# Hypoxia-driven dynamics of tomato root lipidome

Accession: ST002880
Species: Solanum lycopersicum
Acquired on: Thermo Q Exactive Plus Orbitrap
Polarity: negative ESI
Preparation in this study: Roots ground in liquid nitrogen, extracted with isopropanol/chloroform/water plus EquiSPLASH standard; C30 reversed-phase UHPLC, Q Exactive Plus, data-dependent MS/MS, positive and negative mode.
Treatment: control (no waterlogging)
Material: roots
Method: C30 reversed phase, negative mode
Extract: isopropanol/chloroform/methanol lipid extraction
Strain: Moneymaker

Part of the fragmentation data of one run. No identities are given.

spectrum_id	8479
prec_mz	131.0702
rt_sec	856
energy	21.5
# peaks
113.925|10000 87.044|3448 99.925|2572 85.064|1849 60.912|732
91.904|640

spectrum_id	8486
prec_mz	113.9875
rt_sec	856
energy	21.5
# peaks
68.994|10000 69.998|9456 113.988|2449 97.930|1817 59.049|437

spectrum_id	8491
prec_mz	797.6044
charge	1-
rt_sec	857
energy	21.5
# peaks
737.583|10000 288.293|7114 241.217|2747 466.295|556 81.956|527
255.233|349 277.217|257 81.951|218

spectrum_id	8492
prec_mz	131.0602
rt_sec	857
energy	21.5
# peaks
131.060|10000 113.925|3555 87.044|1125 99.924|870 85.064|373
98.937|263 78.953|242

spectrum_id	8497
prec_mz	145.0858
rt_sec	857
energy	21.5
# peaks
115.919|10000 100.932|4031 116.919|955 83.049|484 116.927|457
99.924|453 101.059|414 101.932|370 145.086|279

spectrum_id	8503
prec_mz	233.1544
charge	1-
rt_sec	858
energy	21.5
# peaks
233.154|10000 83.049|131 188.942|111 125.039|100

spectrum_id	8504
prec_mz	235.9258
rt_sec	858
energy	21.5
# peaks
178.040|10000 176.025|6328 91.930|2888 103.919|2786 174.008|1816
90.932|986

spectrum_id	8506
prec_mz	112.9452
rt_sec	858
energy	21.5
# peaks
68.994|10000

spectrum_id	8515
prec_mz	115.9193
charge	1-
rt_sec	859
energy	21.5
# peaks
115.919|10000 99.924|1155

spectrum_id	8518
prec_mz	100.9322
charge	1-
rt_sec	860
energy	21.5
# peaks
100.932|10000 70.899|170

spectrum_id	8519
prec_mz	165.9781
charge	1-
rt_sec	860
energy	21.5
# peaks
165.978|10000 134.006|93 57.974|52

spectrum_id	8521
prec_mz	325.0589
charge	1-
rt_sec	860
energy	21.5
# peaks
325.059|10000 162.025|2900 163.032|1732 161.017|107

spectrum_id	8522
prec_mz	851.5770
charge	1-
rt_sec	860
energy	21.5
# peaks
163.032|10000 805.570|1074

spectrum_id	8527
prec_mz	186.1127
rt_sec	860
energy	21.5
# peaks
186.113|10000 125.096|4463 158.892|1559 142.897|1144 164.947|313
152.878|312 91.017|300 61.016|296 71.044|288

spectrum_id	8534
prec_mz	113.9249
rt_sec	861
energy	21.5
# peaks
113.925|10000 68.994|4734 69.998|4543 97.930|1148 57.033|137

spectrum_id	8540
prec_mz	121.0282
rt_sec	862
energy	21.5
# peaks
121.028|10000 69.715|2695 69.711|1215 99.489|383 54.935|375
97.267|361 70.651|339 115.787|300

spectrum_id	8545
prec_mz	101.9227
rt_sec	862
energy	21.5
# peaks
99.924|10000 101.923|7533 55.087|281

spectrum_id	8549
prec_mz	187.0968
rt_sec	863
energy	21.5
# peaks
187.097|10000 125.096|4749 159.893|2000 158.892|1858 143.898|1526
142.897|1071 116.927|367 99.924|325 143.071|231 97.064|210

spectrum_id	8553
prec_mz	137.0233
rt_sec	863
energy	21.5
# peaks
93.033|10000 137.023|8690 108.020|1321 56.934|848 96.913|751

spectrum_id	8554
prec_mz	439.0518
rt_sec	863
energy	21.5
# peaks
325.058|10000 112.984|5298 143.811|958 227.137|945 80.901|931
223.987|906 214.939|836 116.089|787

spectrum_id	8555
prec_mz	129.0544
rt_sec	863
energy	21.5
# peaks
70.945|10000 85.028|7163 129.054|6499 99.924|5762 70.950|5317

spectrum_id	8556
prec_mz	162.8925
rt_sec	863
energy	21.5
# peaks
162.893|10000 119.049|1256 118.991|1252 118.923|757 142.924|313
119.922|297 157.858|250

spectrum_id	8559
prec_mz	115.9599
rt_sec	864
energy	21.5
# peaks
99.924|10000 70.495|1111 115.960|669

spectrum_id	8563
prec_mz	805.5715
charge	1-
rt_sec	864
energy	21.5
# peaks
163.033|10000 805.571|295

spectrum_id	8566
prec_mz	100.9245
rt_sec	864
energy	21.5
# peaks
100.925|10000 57.033|209

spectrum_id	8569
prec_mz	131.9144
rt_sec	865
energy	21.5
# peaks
115.919|10000 99.924|858 100.932|547

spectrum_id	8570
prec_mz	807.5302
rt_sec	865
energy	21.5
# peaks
163.033|10000 807.530|3821 165.028|3535 164.036|3425

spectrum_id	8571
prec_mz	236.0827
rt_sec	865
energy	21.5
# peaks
178.040|10000 176.025|7271 71.104|3237 174.008|2900 91.930|2318
103.919|2177 236.085|1517 217.985|1013 190.928|867 160.129|793
148.027|742

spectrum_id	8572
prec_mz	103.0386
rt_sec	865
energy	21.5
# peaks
68.920|10000 57.033|3816 100.925|1411 68.916|1400 103.039|1229
59.049|991 99.925|406 90.071|353

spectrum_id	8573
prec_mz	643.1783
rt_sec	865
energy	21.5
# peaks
69.045|10000 158.974|6108 115.919|3311 112.984|2754 100.932|1158
269.322|414 68.994|385
